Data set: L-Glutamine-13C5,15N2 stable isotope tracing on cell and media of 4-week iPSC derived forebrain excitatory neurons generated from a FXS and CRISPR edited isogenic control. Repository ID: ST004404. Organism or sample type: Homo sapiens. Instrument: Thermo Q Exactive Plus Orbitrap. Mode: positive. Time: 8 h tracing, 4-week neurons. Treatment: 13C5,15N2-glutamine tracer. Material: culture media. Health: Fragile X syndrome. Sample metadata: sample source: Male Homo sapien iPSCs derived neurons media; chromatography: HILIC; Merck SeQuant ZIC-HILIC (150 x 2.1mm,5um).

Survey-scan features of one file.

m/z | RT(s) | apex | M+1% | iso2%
100.030 | 480 | 2.1e5 | - | -
367.150 | 480 | 2.1e5 | - | -
136.057 | 481 | 9.0e5 | - | -
126.022 | 481 | 7.1e5 | - | -
89.058 | 481 | 5.9e5 | - | -
375.196 | 481 | 4.9e5 | - | -
223.154 | 481 | 2.2e5 | - | -
364.118 | 481 | 1.8e5 | - | -
192.043 | 483 | 8.9e5 | - | -
87.049 | 483 | 7.5e5 | - | -
115.088 | 483 | 5.5e5 | - | -
106.075 | 483 | 2.9e5 | - | -
89.028 | 483 | 1.0e5 | - | -
151.077 | 484 | 8.3e5 | - | -
172.080 | 484 | 6.3e5 | - | -
250.051 | 484 | 6.3e5 | - | -
102.068 | 484 | 5.1e5 | - | -
329.136 | 484 | 4.1e5 | - | -
118.053 | 484 | 3.4e5 | - | -
145.097 | 484 | 2.5e5 | - | -
74.098 | 484 | 1.9e5 | - | -
260.072 | 484 | 1.8e5 | - | -
152.087 | 486 | 9.7e5 | - | -
106.082 | 486 | 5.5e5 | - | -
129.068 | 486 | 4.4e5 | - | -
345.213 | 486 | 3.4e5 | - | -
129.139 | 486 | 3.0e5 | - | -
157.074 | 486 | 2.5e5 | - | -
103.065 | 486 | 1.8e5 | - | -
172.073 | 487 | 7.1e5 | - | -
381.079 | 487 | 5.6e5 | - | -
101.071 | 487 | 4.3e5 | - | -
179.064 | 487 | 2.8e5 | - | -
244.166 | 487 | 1.8e5 | - | -
212.091 | 487 | 1.3e5 | - | -
176.087 | 488 | 7.9e5 | - | -
89.042 | 488 | 6.4e5 | - | -
89.059 | 488 | 4.7e5 | - | -
82.052 | 488 | 4.4e5 | - | -
154.149 | 488 | 4.3e5 | - | -
189.123 | 488 | 3.6e5 | - | -
73.790 | 488 | 3.2e5 | - | -
542.069 | 488 | 3.2e5 | - | -
173.083 | 488 | 2.8e5 | - | -
130.082 | 490 | 8.3e5 | - | -
180.103 | 490 | 5.9e5 | - | -
174.087 | 490 | 5.0e5 | - | -
576.193 | 490 | 4.2e5 | - | -
251.185 | 490 | 1.9e5 | - | -
333.083 | 490 | 1.6e5 | - | -
284.197 | 490 | 1.4e5 | - | -
133.106 | 490 | 1.1e5 | - | -
136.080 | 491 | 4.0e5 | - | -
154.107 | 491 | 4.0e5 | - | -
261.144 | 491 | 3.2e5 | - | -
111.057 | 491 | 2.8e5 | - | -
346.047 | 491 | 2.5e5 | - | -
172.133 | 491 | 2.2e5 | - | -
145.134 | 491 | 1.8e5 | - | -
241.155 | 491 | 1.6e5 | - | -
105.085 | 491 | 1.6e5 | - | -
112.076 | 491 | 1.5e5 | - | -
372.151 | 491 | 1.5e5 | - | -
107.061 | 491 | 1.3e5 | - | -
333.064 | 493 | 5.8e5 | - | -
154.069 | 493 | 3.7e5 | - | -
111.044 | 493 | 2.8e5 | - | -
154.104 | 493 | 2.3e5 | - | -
272.172 | 493 | 2.2e5 | - | -
847.181 | 493 | 1.9e5 | - | -
83.050 | 493 | 1.7e5 | - | -
360.150 | 493 | 1.6e5 | - | -
93.045 | 493 | 1.6e5 | - | -
124.041 | 493 | 9.8e4 | - | -
548.171 | 494 | 7.1e5 | 20 | -
131.112 | 494 | 4.9e5 | - | -
409.230 | 494 | 2.5e5 | - | -
359.135 | 494 | 1.5e5 | - | -
97.992 | 494 | 1.4e5 | - | -
112.095 | 494 | 1.3e5 | - | -
150.067 | 496 | 7.0e5 | - | -
201.160 | 496 | 4.4e5 | - | -
227.175 | 496 | 2.7e5 | - | -
200.184 | 496 | 2.4e5 | - | -
112.051 | 496 | 1.7e5 | - | -
342.205 | 496 | 1.6e5 | - | -
172.060 | 496 | 1.4e5 | - | -
156.138 | 496 | 1.3e5 | - | -
116.144 | 497 | 3.8e5 | - | -
209.095 | 497 | 2.0e5 | - | -
118.123 | 497 | 1.8e5 | - | -
157.097 | 497 | 1.6e5 | - | -
198.124 | 497 | 1.2e5 | - | -
144.982 | 498 | 9.3e5 | - | -
129.102 | 498 | 4.4e5 | - | -
190.071 | 498 | 4.1e5 | - | -
167.154 | 498 | 3.6e5 | - | -
112.112 | 498 | 2.0e5 | - | -
142.086 | 498 | 1.4e5 | - | -
76.076 | 498 | 1.4e5 | - | -
163.133 | 498 | 1.0e5 | - | -
151.064 | 500 | 7.3e5 | - | -
132.115 | 500 | 6.6e5 | - | -
158.154 | 500 | 6.5e5 | - | -
473.119 | 500 | 3.3e5 | - | -
416.373 | 500 | 2.5e5 | - | -
109.094 | 500 | 2.4e5 | - | -
417.142 | 500 | 2.3e5 | - | -
131.108 | 500 | 1.9e5 | - | -
352.226 | 500 | 1.6e5 | - | -
246.181 | 500 | 1.4e5 | - | -
71.041 | 500 | 1.4e5 | - | -
165.112 | 500 | 1.1e5 | - | -
103.052 | 501 | 3.6e5 | - | -
179.049 | 501 | 3.1e5 | - | -
184.090 | 501 | 2.8e5 | - | -
480.208 | 501 | 1.8e5 | - | -
116.127 | 501 | 1.6e5 | - | -
134.118 | 501 | 1.6e5 | - | -
169.134 | 501 | 1.5e5 | - | -
193.143 | 501 | 1.4e5 | - | -
336.087 | 501 | 9.5e4 | - | -
89.064 | 503 | 6.3e5 | - | -
158.165 | 503 | 3.1e5 | - | -
73.048 | 503 | 3.0e5 | - | -
361.183 | 503 | 2.7e5 | - | -
130.077 | 503 | 2.5e5 | - | -
403.085 | 503 | 2.5e5 | - | -
220.019 | 503 | 2.4e5 | - | -
427.164 | 503 | 2.0e5 | - | -
104.075 | 503 | 1.4e5 | - | -
83.061 | 504 | 8.8e5 | - | -
311.101 | 504 | 8.2e5 | - | -
513.139 | 504 | 7.6e5 | 28 | -
152.074 | 504 | 5.2e5 | - | -
312.098 | 504 | 3.4e5 | - | -
80.050 | 504 | 3.4e5 | - | -
335.090 | 504 | 2.0e5 | - | -
535.121 | 504 | 1.7e5 | - | -
138.055 | 504 | 1.3e5 | - | -
70.038 | 504 | 1.3e5 | - | -
166.097 | 504 | 9.0e4 | - | -
314.104 | 506 | 7.2e5 | - | -
87.049 | 506 | 6.2e5 | - | -
98.985 | 506 | 5.9e5 | - | -
132.084 | 506 | 3.5e5 | - | -
139.087 | 506 | 2.2e5 | - | -
79.042 | 506 | 2.1e5 | - | -
311.094 | 506 | 1.3e5 | - | -
91.055 | 506 | 1.3e5 | - | -
491.157 | 507 | 3.3e5 | - | -
153.071 | 507 | 2.9e5 | - | -
115.088 | 507 | 2.8e5 | - | -
329.148 | 507 | 2.0e5 | - | -
82.066 | 507 | 1.8e5 | - | -
325.179 | 507 | 1.8e5 | - | -
518.156 | 507 | 1.8e5 | - | -
224.111 | 507 | 1.7e5 | - | -
198.037 | 507 | 1.6e5 | - | -
263.054 | 508 | 5.3e5 | - | -
264.047 | 508 | 3.6e5 | - | -
129.074 | 508 | 3.1e5 | - | -
266.123 | 508 | 3.1e5 | - | -
310.087 | 508 | 2.9e5 | - | -
155.082 | 508 | 2.6e5 | - | -
340.028 | 508 | 2.1e5 | - | -
180.138 | 508 | 1.4e5 | - | -
124.041 | 508 | 1.2e5 | - | -
150.056 | 508 | 1.0e5 | - | -
184.053 | 510 | 5.3e5 | - | -
103.059 | 510 | 5.1e5 | - | -
101.108 | 510 | 2.1e5 | - | -
128.082 | 510 | 1.6e5 | - | -
117.066 | 510 | 1.6e5 | - | -
141.066 | 510 | 1.1e5 | - | -
106.069 | 511 | 9.0e5 | - | -
86.045 | 511 | 7.1e5 | - | -
238.045 | 511 | 5.2e5 | - | -
263.049 | 511 | 4.0e5 | - | -
297.588 | 511 | 2.1e5 | - | -
210.196 | 511 | 1.9e5 | - | -
264.054 | 511 | 1.8e5 | - | -
144.102 | 511 | 1.2e5 | - | -
120.102 | 511 | 1.1e5 | - | -
87.049 | 513 | 8.6e5 | - | -
405.182 | 513 | 7.3e5 | - | -
301.127 | 513 | 6.3e5 | - | -
103.052 | 513 | 5.5e5 | - | -
133.054 | 513 | 5.3e5 | - | -
428.108 | 513 | 4.9e5 | - | -
284.033 | 513 | 3.6e5 | - | -
119.058 | 513 | 2.2e5 | - | -
100.051 | 513 | 2.2e5 | - | -
101.035 | 513 | 2.1e5 | - | -
604.177 | 513 | 1.8e5 | - | -
306.130 | 513 | 1.5e5 | - | -
421.111 | 514 | 6.4e5 | - | -
158.045 | 514 | 6.0e5 | - | -
183.150 | 514 | 2.6e5 | - | -
79.022 | 515 | 9.5e5 | - | -
